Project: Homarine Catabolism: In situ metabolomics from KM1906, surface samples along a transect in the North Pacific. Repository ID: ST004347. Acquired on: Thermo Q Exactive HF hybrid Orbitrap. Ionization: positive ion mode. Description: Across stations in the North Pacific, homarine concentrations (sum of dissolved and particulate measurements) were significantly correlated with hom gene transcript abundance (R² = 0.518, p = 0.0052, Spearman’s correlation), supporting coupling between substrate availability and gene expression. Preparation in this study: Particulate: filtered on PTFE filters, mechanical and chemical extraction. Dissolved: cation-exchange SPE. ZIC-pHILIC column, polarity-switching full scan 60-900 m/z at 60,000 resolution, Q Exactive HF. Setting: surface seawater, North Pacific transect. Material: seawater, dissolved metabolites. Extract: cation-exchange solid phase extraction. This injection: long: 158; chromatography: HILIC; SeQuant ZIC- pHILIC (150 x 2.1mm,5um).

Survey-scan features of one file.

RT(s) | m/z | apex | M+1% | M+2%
197 | 148.051 | 1.7e4 | - | -
197 | 88.022 | 1.5e4 | - | -
197 | 447.347 | 1.5e4 | - | -
197 | 356.280 | 1.5e4 | - | -
197 | 137.107 | 2.1e4 | - | -
197 | 115.076 | 1.8e4 | - | -
197 | 136.062 | 1.7e4 | - | -
197 | 72.045 | 1.7e4 | - | -
197 | 212.165 | 1.5e4 | - | -
197 | 138.091 | 1.4e4 | - | -
198 | 357.099 | 2.2e4 | - | -
198 | 182.081 | 1.8e4 | - | -
198 | 234.170 | 1.6e4 | - | -
198 | 394.353 | 1.6e4 | - | -
198 | 105.070 | 1.5e4 | - | -
199 | 126.066 | 2.3e4 | - | -
199 | 151.050 | 2.1e4 | - | -
199 | 160.023 | 1.9e4 | - | -
199 | 167.082 | 1.6e4 | - | -
200 | 168.946 | 1.7e4 | - | -
201 | 68.050 | 2.5e4 | - | -
202 | 121.053 | 6.0e4 | - | -
203 | 91.051 | 4.0e4 | - | -
203 | 416.374 | 2.0e4 | - | -
203 | 126.128 | 1.7e4 | - | -
203 | 214.984 | 1.5e4 | - | -
203 | 355.935 | 1.5e4 | - | -
203 | 272.150 | 1.4e4 | - | -
204 | 81.071 | 1.5e4 | - | -
205 | 158.097 | 2.2e4 | - | -
205 | 173.092 | 1.9e4 | - | -
205 | 268.155 | 1.8e4 | - | -
205 | 141.038 | 1.4e4 | - | -
207 | 128.082 | 2.1e4 | - | -
207 | 322.910 | 2.1e4 | - | -
207 | 198.149 | 1.7e4 | - | -
207 | 278.212 | 1.6e4 | - | -
207 | 258.279 | 1.5e4 | - | -
207 | 178.036 | 1.5e4 | - | -
208 | 244.264 | 2.5e4 | - | -
208 | 153.066 | 2.0e4 | - | -
208 | 284.295 | 1.7e4 | - | -
208 | 153.077 | 1.7e4 | - | -
209 | 175.050 | 3.4e4 | - | -
209 | 128.144 | 2.0e4 | - | -
209 | 264.160 | 1.8e4 | - | -
209 | 382.130 | 1.7e4 | - | -
209 | 384.146 | 1.6e4 | - | -
209 | 151.116 | 1.5e4 | - | -
209 | 154.123 | 1.5e4 | - | -
209 | 134.081 | 1.5e4 | - | -
210 | 302.306 | 1.8e4 | - | -
210 | 97.992 | 1.7e4 | - | -
210 | 163.050 | 1.5e4 | - | -
210 | 241.004 | 1.4e4 | - | -
211 | 230.248 | 5.9e4 | - | -
211 | 218.936 | 1.8e4 | - | -
212 | 71.050 | 1.6e4 | - | -
212 | 366.373 | 1.6e4 | - | -
212 | 166.108 | 1.5e4 | - | -
213 | 316.188 | 1.6e4 | - | -
213 | 126.075 | 1.6e4 | - | -
214 | 130.006 | 2.1e4 | - | -
214 | 65.027 | 1.9e4 | - | -
214 | 216.123 | 1.8e4 | - | -
214 | 256.059 | 1.5e4 | - | -
214 | 178.036 | 1.5e4 | - | -
215 | 127.075 | 2.0e4 | - | -
217 | 209.013 | 2.0e4 | - | -
217 | 133.064 | 1.6e4 | - | -
218 | 145.097 | 2.0e4 | - | -
218 | 202.144 | 1.5e4 | - | -
219 | 173.071 | 7.1e4 | - | -
219 | 165.139 | 1.8e4 | - | -
219 | 196.097 | 1.5e4 | - | -
220 | 709.516 | 1.9e4 | - | -
220 | 186.149 | 1.4e4 | - | -
221 | 98.061 | 4.6e4 | - | -
221 | 173.129 | 1.6e4 | - | -
222 | 127.112 | 1.6e4 | - | -
223 | 246.134 | 2.7e4 | - | -
223 | 72.045 | 2.7e4 | - | -
223 | 227.319 | 2.0e4 | - | -
223 | 246.243 | 1.8e4 | - | -
223 | 128.144 | 1.7e4 | - | -
223 | 200.071 | 1.5e4 | - | -
224 | 180.066 | 1.9e4 | - | -
224 | 111.044 | 1.7e4 | - | -
224 | 60.058 | 1.7e4 | - | -
225 | 125.037 | 2.2e4 | - | -
226 | 127.050 | 3.7e4 | - | -
226 | 334.311 | 1.8e4 | - | -
226 | 425.267 | 1.8e4 | - | -
226 | 159.999 | 5.1e4 | - | -
226 | 117.074 | 3.8e4 | - | -
226 | 208.170 | 1.9e4 | - | -
226 | 157.086 | 1.8e4 | - | -
226 | 399.395 | 1.8e4 | - | -
227 | 68.050 | 2.0e4 | - | -
227 | 208.935 | 1.9e4 | - | -
227 | 234.134 | 1.8e4 | - | -
227 | 180.982 | 1.6e4 | - | -
227 | 350.327 | 1.6e4 | - | -
227 | 216.123 | 1.5e4 | - | -
227 | 202.032 | 1.5e4 | - | -
228 | 121.040 | 2.3e4 | - | -
228 | 117.042 | 2.1e4 | - | -
228 | 469.939 | 2.0e4 | - | -
228 | 213.065 | 1.9e4 | - | -
229 | 118.123 | 7.2e4 | - | -
229 | 110.060 | 6.6e4 | - | -
229 | 382.877 | 2.3e4 | - | -
229 | 401.888 | 1.8e4 | - | -
229 | 194.998 | 1.6e4 | - | -
229 | 126.092 | 1.6e4 | - | -
229 | 101.035 | 1.5e4 | - | -
229 | 80.949 | 1.4e4 | - | -
230 | 128.071 | 2.1e4 | - | -
230 | 288.253 | 1.6e4 | - | -
230 | 229.118 | 1.5e4 | - | -
231 | 156.991 | 1.8e4 | - | -
231 | 506.041 | 1.7e4 | - | -
231 | 115.087 | 1.6e4 | - | -
231 | 148.039 | 1.4e4 | - | -
231 | 447.347 | 1.4e4 | - | -
232 | 474.894 | 3.9e4 | 33 | -
232 | 173.129 | 1.6e4 | - | -
232 | 533.281 | 1.6e4 | - | -
233 | 158.137 | 3.1e4 | - | -
233 | 126.046 | 1.7e4 | - | -
233 | 82.066 | 1.4e4 | - | -
235 | 680.481 | 2.8e4 | - | -
235 | 139.062 | 2.5e4 | - | -
235 | 438.379 | 2.3e4 | - | -
235 | 119.061 | 2.2e4 | - | -
235 | 181.015 | 1.7e4 | - | -
235 | 264.160 | 1.6e4 | - | -
235 | 275.175 | 1.5e4 | - | -
235 | 227.212 | 1.5e4 | - | -
236 | 165.066 | 4.3e4 | - | -
236 | 475.298 | 2.3e4 | - | -
236 | 222.113 | 1.8e4 | - | -
237 | 140.046 | 2.4e4 | - | -
237 | 213.065 | 1.8e4 | - | -
237 | 113.071 | 1.7e4 | - | -
237 | 202.217 | 1.7e4 | - | -
237 | 168.123 | 1.6e4 | - | -
238 | 114.105 | 2.3e4 | - | -
238 | 199.054 | 2.0e4 | - | -
239 | 338.056 | 2.5e4 | - | -
239 | 218.212 | 1.8e4 | - | -
239 | 214.984 | 1.8e4 | - | -
239 | 138.091 | 1.5e4 | - | -
240 | 105.045 | 4.1e4 | - | -
240 | 316.188 | 1.6e4 | - | -
241 | 202.144 | 1.5e4 | - | -
242 | 297.042 | 1.6e4 | - | -
242 | 87.045 | 1.5e4 | - | -
243 | 225.135 | 2.5e4 | - | -
243 | 200.968 | 1.8e4 | - | -
243 | 382.130 | 1.5e4 | - | -
245 | 123.117 | 2.5e4 | - | -
245 | 104.037 | 2.1e4 | - | -
245 | 100.040 | 1.9e4 | - | -
245 | 225.123 | 1.5e4 | - | -
247 | 228.123 | 1.9e4 | - | -
248 | 113.035 | 1.9e4 | - | -
248 | 366.373 | 1.6e4 | - | -
249 | 334.311 | 1.9e4 | - | -
249 | 394.353 | 1.7e4 | - | -
249 | 189.149 | 1.6e4 | - | -
249 | 97.992 | 1.5e4 | - | -
249 | 209.154 | 1.5e4 | - | -
251 | 336.326 | 5.3e4 | - | -
251 | 475.894 | 1.4e4 | - | -
252 | 552.872 | 2.0e4 | - | -
253 | 432.239 | 1.7e4 | - | -
254 | 396.917 | 3.6e4 | - | -
254 | 227.313 | 1.7e4 | - | -
254 | 278.903 | 3.2e4 | - | -
254 | 482.406 | 1.5e4 | - | -
255 | 170.045 | 2.2e4 | - | -
255 | 533.280 | 1.6e4 | - | -
256 | 140.034 | 4.1e4 | - | -
256 | 239.128 | 2.0e4 | - | -
256 | 344.299 | 1.5e4 | - | -
257 | 340.349 | 1.8e4 | - | -
257 | 304.176 | 1.5e4 | - | -
257 | 141.984 | 1.5e4 | - | -
257 | 122.024 | 1.5e4 | - | -
258 | 218.073 | 2.6e4 | - | -
258 | 196.091 | 2.2e4 | - | -
259 | 136.051 | 1.7e4 | - | -
259 | 166.080 | 1.7e4 | - | -
260 | 142.086 | 1.8e4 | - | -
260 | 384.157 | 1.7e4 | - | -
260 | 88.096 | 1.6e4 | - | -
260 | 157.123 | 1.6e4 | - | -
260 | 452.395 | 1.5e4 | - | -
260 | 288.253 | 1.5e4 | - | -
